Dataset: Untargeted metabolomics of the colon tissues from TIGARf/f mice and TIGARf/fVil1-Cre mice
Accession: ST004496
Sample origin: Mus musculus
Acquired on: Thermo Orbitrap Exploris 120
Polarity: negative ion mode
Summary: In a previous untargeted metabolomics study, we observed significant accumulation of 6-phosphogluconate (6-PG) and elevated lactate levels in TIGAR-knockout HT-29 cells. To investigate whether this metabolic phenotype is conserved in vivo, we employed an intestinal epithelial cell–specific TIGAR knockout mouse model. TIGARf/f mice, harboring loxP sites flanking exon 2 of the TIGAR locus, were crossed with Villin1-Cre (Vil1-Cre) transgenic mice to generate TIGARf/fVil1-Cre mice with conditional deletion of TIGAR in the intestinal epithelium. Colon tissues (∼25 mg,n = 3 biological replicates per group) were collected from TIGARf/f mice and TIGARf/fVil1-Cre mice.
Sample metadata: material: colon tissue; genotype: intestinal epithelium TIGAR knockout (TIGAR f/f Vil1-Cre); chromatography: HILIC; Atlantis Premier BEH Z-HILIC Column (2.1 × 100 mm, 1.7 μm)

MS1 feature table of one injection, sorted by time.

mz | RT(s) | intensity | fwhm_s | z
348.9702 | 342 | 5.1e5 | 3 | -
446.9473 | 343 | 3.6e5 | 2 | -
663.0480 | 343 | 1.3e6 | 2 | 1
87.0087 | 343 | 1.0e6 | 2 | -
534.1228 | 343 | 6.2e5 | 2 | -
434.8638 | 343 | 3.7e5 | 4 | -
520.1071 | 343 | 1.0e6 | 2 | -
305.0322 | 343 | 4.4e5 | 4 | -
560.1402 | 343 | 1.5e6 | 3 | 1
348.0251 | 343 | 9.3e5 | 4 | 1
322.0444 | 344 | 1.5e6 | 2 | 1
370.0539 | 344 | 1.1e6 | 2 | 1
733.0988 | 344 | 8.2e5 | 2 | 1
238.9770 | 344 | 4.6e5 | 2 | -
711.1171 | 344 | 4.2e5 | 2 | -
72.9931 | 344 | 3.3e6 | 5 | -
159.0105 | 344 | 6.7e5 | 3 | -
635.1215 | 344 | 4.7e5 | 2 | -
279.5666 | 344 | 9.1e5 | 2 | 2
231.0275 | 344 | 8.8e5 | 3 | -
331.9478 | 344 | 7.7e5 | 4 | -
831.0756 | 344 | 4.3e5 | 2 | -
87.0087 | 345 | 1.4e6 | 6 | -
179.0561 | 345 | 1.4e6 | 9 | -
289.0177 | 345 | 6.3e5 | 1 | -
203.0822 | 345 | 5.5e5 | 5 | -
116.0070 | 345 | 3.5e6 | 2 | -
74.0248 | 345 | 1.2e6 | 16 | -
290.9813 | 345 | 1.1e6 | 2 | -
308.9920 | 345 | 1.1e6 | 2 | -
277.0370 | 345 | 5.3e5 | 3 | -
685.0064 | 345 | 1.3e6 | 2 | 1
333.0272 | 345 | 5.7e5 | 4 | 1
351.0371 | 345 | 4.9e5 | 4 | -
323.0286 | 345 | 3.8e5 | 3 | -
402.9945 | 346 | 3.3e6 | 2 | -
587.0295 | 346 | 2.0e6 | 2 | -
134.0472 | 346 | 9.9e5 | 13 | -
603.0039 | 346 | 3.7e5 | 2 | -
448.0037 | 346 | 4.4e5 | 3 | -
210.0285 | 346 | 3.4e6 | 1 | -
116.0071 | 346 | 1.7e6 | 1 | -
798.0653 | 346 | 9.1e5 | 2 | 1
508.0124 | 346 | 4.2e5 | 3 | -
88.0404 | 346 | 2.5e6 | 7 | -
241.0119 | 346 | 2.5e6 | 3 | -
116.9830 | 346 | 2.3e6 | 1 | -
535.0371 | 346 | 1.2e6 | 2 | 1
120.9808 | 346 | 1.1e6 | 1 | -
150.9707 | 346 | 4.3e5 | 2 | -
105.0193 | 347 | 1.8e6 | 2 | -
111.0088 | 347 | 1.8e6 | 1 | -
134.0472 | 347 | 1.3e6 | 1 | 1
165.0404 | 347 | 8.9e5 | 1 | -
637.0576 | 347 | 4.4e5 | 2 | -
632.1000 | 347 | 1.1e6 | 2 | 1
158.9253 | 347 | 9.0e5 | 2 | -
232.0105 | 347 | 8.9e5 | 2 | -
225.0074 | 347 | 5.5e5 | 3 | -
843.1357 | 347 | 4.0e5 | 2 | -
311.9768 | 347 | 4.0e5 | 2 | -
134.0176 | 347 | 3.5e6 | 1 | -
116.9830 | 347 | 2.2e6 | 2 | -
192.0180 | 347 | 2.1e6 | 3 | -
289.9949 | 347 | 1.9e6 | 2 | -
75.0088 | 347 | 6.2e5 | 4 | -
654.0822 | 347 | 3.6e5 | 2 | -
443.0460 | 348 | 4.1e5 | 2 | -
470.0580 | 348 | 9.4e5 | 2 | 1
409.0426 | 348 | 6.1e5 | 3 | 1
519.0521 | 348 | 5.2e5 | 2 | -
227.0231 | 348 | 3.9e5 | 2 | -
135.0299 | 348 | 3.0e6 | 1 | 1
88.0404 | 348 | 2.3e6 | 1 | -
165.0404 | 348 | 1.4e6 | 5 | 1
179.0561 | 348 | 1.2e6 | 4 | -
322.0446 | 348 | 3.9e5 | 3 | -
219.9781 | 348 | 1.9e6 | 2 | -
391.0321 | 348 | 6.4e5 | 3 | 1
373.0290 | 348 | 5.3e5 | 2 | -
351.0470 | 349 | 3.9e5 | 2 | -
116.0071 | 349 | 8.6e5 | 1 | -
217.9891 | 349 | 3.5e5 | 3 | -
422.0230 | 349 | 3.5e5 | 2 | -
281.0309 | 349 | 1.3e6 | 2 | -
241.9601 | 349 | 9.3e5 | 3 | -
237.9887 | 349 | 5.9e5 | 3 | -
303.0129 | 349 | 1.6e6 | 2 | 1
129.0194 | 349 | 7.3e5 | 3 | -
134.0472 | 350 | 1.5e6 | 4 | -
173.0091 | 350 | 9.3e5 | 4 | -
439.0897 | 350 | 6.2e5 | 4 | 1
259.9707 | 350 | 5.7e5 | 3 | -
290.0345 | 350 | 4.6e5 | 8 | -
205.0354 | 351 | 3.9e5 | 6 | -
457.1002 | 351 | 6.9e5 | 4 | 1
665.2146 | 351 | 4.4e5 | 3 | 1
608.0542 | 351 | 6.3e5 | 2 | 1
565.0120 | 351 | 5.7e5 | 2 | 1
209.0303 | 351 | 3.6e5 | 6 | 1
